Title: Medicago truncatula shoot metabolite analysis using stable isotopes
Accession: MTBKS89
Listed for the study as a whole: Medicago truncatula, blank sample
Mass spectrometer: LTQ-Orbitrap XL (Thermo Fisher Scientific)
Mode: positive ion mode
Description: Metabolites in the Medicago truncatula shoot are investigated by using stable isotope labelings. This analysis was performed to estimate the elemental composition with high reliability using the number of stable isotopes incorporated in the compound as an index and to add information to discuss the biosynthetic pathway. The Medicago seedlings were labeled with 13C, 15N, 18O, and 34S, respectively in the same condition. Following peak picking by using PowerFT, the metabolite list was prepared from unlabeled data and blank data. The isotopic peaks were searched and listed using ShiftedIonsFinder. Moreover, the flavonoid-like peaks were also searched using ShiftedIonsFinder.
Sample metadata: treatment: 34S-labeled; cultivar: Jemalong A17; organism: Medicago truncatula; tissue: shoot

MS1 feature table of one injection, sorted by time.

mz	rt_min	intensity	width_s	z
346.128	17.25	1.1e5	8	-
209.140	17.27	6.9e5	8	1
167.013	17.27	4.5e5	169	1
506.214	17.27	2.8e5	6	1
188.075	17.27	1.8e5	9	-
638.220	17.27	1.3e5	7	1
217.155	17.27	1.2e5	7	-
697.272	17.27	1.1e5	7	1
689.255	17.27	1.1e5	8	-
295.165	17.27	1.0e5	8	-
576.976	17.27	9.9e4	8	-
200.317	17.27	9.8e4	6	-
289.050	17.30	3.5e5	9	1
447.134	17.30	2.7e5	7	-
632.251	17.30	2.4e5	6	2
609.303	17.30	2.2e5	7	1
651.225	17.30	1.9e5	7	1
237.087	17.30	1.8e5	7	-
571.251	17.30	1.4e5	12	-
543.219	17.30	1.2e5	7	-
227.079	17.30	1.1e5	12	-
159.092	17.32	4.0e5	9	1
144.081	17.32	3.1e5	9	-
439.172	17.32	2.4e5	7	-
132.081	17.32	2.3e5	9	-
595.375	17.32	1.8e5	9	1
224.071	17.32	1.7e5	7	-
118.065	17.32	1.4e5	9	-
170.060	17.32	1.1e5	9	-
143.073	17.32	1.1e5	7	-
587.246	17.32	1.1e5	8	-
185.117	17.35	2.0e5	5	-
567.256	17.35	1.8e5	8	1
279.145	17.37	4.3e5	8	1
623.209	17.37	2.8e5	8	1
347.170	17.37	2.1e5	8	-
222.581	17.37	1.9e5	8	-
304.113	17.37	1.5e5	8	-
384.155	17.37	1.5e5	6	-
449.134	17.37	1.3e5	8	1
611.282	17.37	1.1e5	8	-
202.068	17.40	5.2e5	8	2
593.199	17.40	3.2e5	8	1
379.160	17.40	3.0e5	7	-
167.107	17.40	2.7e5	8	-
525.220	17.40	2.5e5	7	-
205.093	17.40	2.5e5	5	-
203.128	17.40	2.4e5	8	-
419.153	17.40	2.3e5	8	-
397.171	17.40	2.3e5	7	-
365.181	17.40	2.1e5	8	-
414.197	17.40	2.1e5	7	-
420.259	17.40	1.9e5	7	2
436.146	17.40	1.6e5	9	-
1055.493	17.40	1.4e5	7	-
441.101	17.40	1.1e5	7	-
1055.893	17.40	1.1e5	7	-
426.170	17.40	1.0e5	9	-
878.747	17.40	9.7e4	7	2
135.102	17.43	6.1e5	9	1
157.084	17.43	1.7e5	10	-
879.413	17.43	1.6e5	7	3
1055.294	17.43	1.1e5	7	-
180.160	17.43	1.1e5	10	-
406.135	17.46	4.4e5	9	1
411.090	17.46	2.0e5	9	1
353.087	17.46	1.2e5	9	-
353.135	17.49	4.1e5	9	1
375.117	17.49	1.0e5	9	-
613.177	17.52	1.3e5	11	1
403.184	17.52	1.0e5	7	-
281.114	17.55	4.3e5	11	1
300.202	17.55	3.3e5	7	1
283.175	17.55	1.4e5	9	1
305.157	17.55	1.4e5	7	-
328.233	17.55	1.1e5	9	-
406.171	17.58	4.0e5	10	1
394.135	17.58	1.2e5	10	1
411.127	17.58	1.0e5	10	-
391.148	17.61	1.6e5	8	-
204.087	17.64	4.6e5	10	-
321.118	17.64	2.6e5	10	-
340.161	17.64	1.7e5	10	-
209.154	17.64	1.6e5	10	-
356.156	17.64	1.6e5	10	-
361.111	17.64	1.1e5	10	-
409.207	17.64	1.0e5	8	-
421.146	17.68	4.0e5	8	1
316.212	17.68	2.6e5	8	1
196.061	17.68	2.5e5	8	-
424.255	17.68	2.4e5	10	-
375.093	17.68	2.3e5	8	1
426.101	17.68	1.7e5	8	-
429.210	17.68	1.4e5	10	-
403.197	17.68	1.4e5	8	-
404.119	17.68	1.2e5	8	-
386.109	17.68	1.1e5	8	-
503.261	17.68	1.0e5	13	1
421.135	17.68	1.0e5	8	-
153.128	17.68	1.0e5	15	-
509.188	17.72	6.0e5	9	1
133.061	17.72	4.3e5	794	-
102.034	17.72	3.6e5	66	-
264.048	17.72	1.7e5	11	-
410.203	17.72	1.6e5	11	-
568.957	17.72	1.0e5	9	-
130.544	17.72	1.0e5	9	-
436.343	17.75	2.1e5	67	-
349.186	17.75	1.4e5	9	-
368.228	17.75	1.3e5	11	-
373.184	17.75	1.3e5	13	1
371.168	17.75	1.2e5	9	-
326.145	17.79	6.5e5	9	1
331.100	17.79	3.1e5	9	1
194.550	17.79	1.4e5	9	-
552.948	17.83	2.8e5	11	3
663.536	17.83	2.2e5	11	-
663.336	17.83	1.9e5	11	-
663.736	17.83	1.9e5	11	-
552.782	17.83	1.8e5	11	3
663.137	17.83	1.6e5	11	1
663.937	17.83	1.3e5	11	-
552.615	17.83	1.0e5	11	-
399.177	17.86	6.2e5	9	1
127.039	17.86	1.7e5	11	-
421.159	17.86	1.2e5	9	-
392.119	17.86	1.1e5	11	1
455.117	17.90	6.4e5	9	1
214.108	17.90	3.3e5	11	1
102.034	17.90	3.2e5	11	-
478.193	17.90	2.7e5	9	1
265.155	17.90	1.0e5	9	-
163.097	17.93	3.3e5	11	-
347.132	17.93	3.3e5	11	1
398.202	17.93	2.8e5	17	-
325.150	17.93	2.6e5	11	1
387.163	17.93	2.2e5	11	1
382.208	17.93	1.8e5	13	1
202.565	17.93	1.3e5	9	-
695.883	17.97	4.4e5	13	2
234.134	17.97	2.3e5	11	-
351.167	17.97	9.7e4	9	-
102.034	18.01	3.7e5	10	-
367.160	18.01	2.6e5	10	1
175.148	18.01	2.3e5	9	-
411.199	18.01	2.1e5	9	-
406.244	18.01	1.8e5	9	-
353.196	18.01	1.6e5	9	-
484.156	18.01	1.5e5	9	-
482.160	18.01	1.2e5	9	-
377.179	18.01	9.8e4	34	1
403.197	18.05	5.5e5	10	1
516.198	18.05	2.5e5	8	1
294.861	18.05	1.1e5	10	3
201.557	18.08	1.0e5	10	-
407.086	18.08	9.8e4	10	-
249.061	18.11	5.5e5	10	1
222.071	18.11	2.1e5	10	-
210.563	18.11	1.7e5	8	-
305.123	18.11	1.2e5	10	-
323.134	18.11	1.1e5	10	-
565.262	18.14	1.4e5	8	-
384.187	18.14	1.1e5	12	1
180.102	18.17	1.4e5	8	-
184.003	18.17	1.3e5	68	-
187.560	18.21	6.4e5	8	2
305.077	18.21	2.4e5	8	1
391.148	18.21	1.0e5	8	-
163.060	18.24	2.4e5	12	-
295.129	18.24	1.7e5	8	-
379.092	18.24	1.5e5	8	-
145.050	18.24	1.5e5	20	-
176.052	18.24	1.1e5	8	1
382.208	18.27	2.2e5	10	1
365.181	18.27	1.7e5	10	-
387.163	18.27	1.4e5	10	-
359.134	18.27	1.3e5	8	-
381.116	18.27	1.3e5	8	-
197.081	18.27	1.2e5	10	-
185.117	18.27	1.0e5	10	-
203.128	18.27	9.7e4	10	-
427.158	18.30	2.6e5	8	1
457.112	18.30	2.1e5	12	1
470.224	18.30	1.4e5	8	-
331.129	18.34	3.9e5	10	1
102.034	18.34	3.8e5	22	-
299.076	18.38	3.3e5	9	-
364.124	18.38	2.8e5	10	1
400.182	18.38	2.8e5	10	-
595.188	18.38	1.2e5	9	-
437.145	18.38	1.1e5	10	-
419.134	18.38	9.6e4	9	-
399.165	18.41	6.9e5	10	1
427.194	18.41	5.8e5	8	1
405.137	18.41	4.3e5	10	1
222.083	18.41	3.1e5	8	-
387.202	18.41	2.9e5	9	-
191.143	18.41	2.7e5	9	-
425.202	18.41	2.4e5	9	-
237.112	18.41	2.3e5	10	-
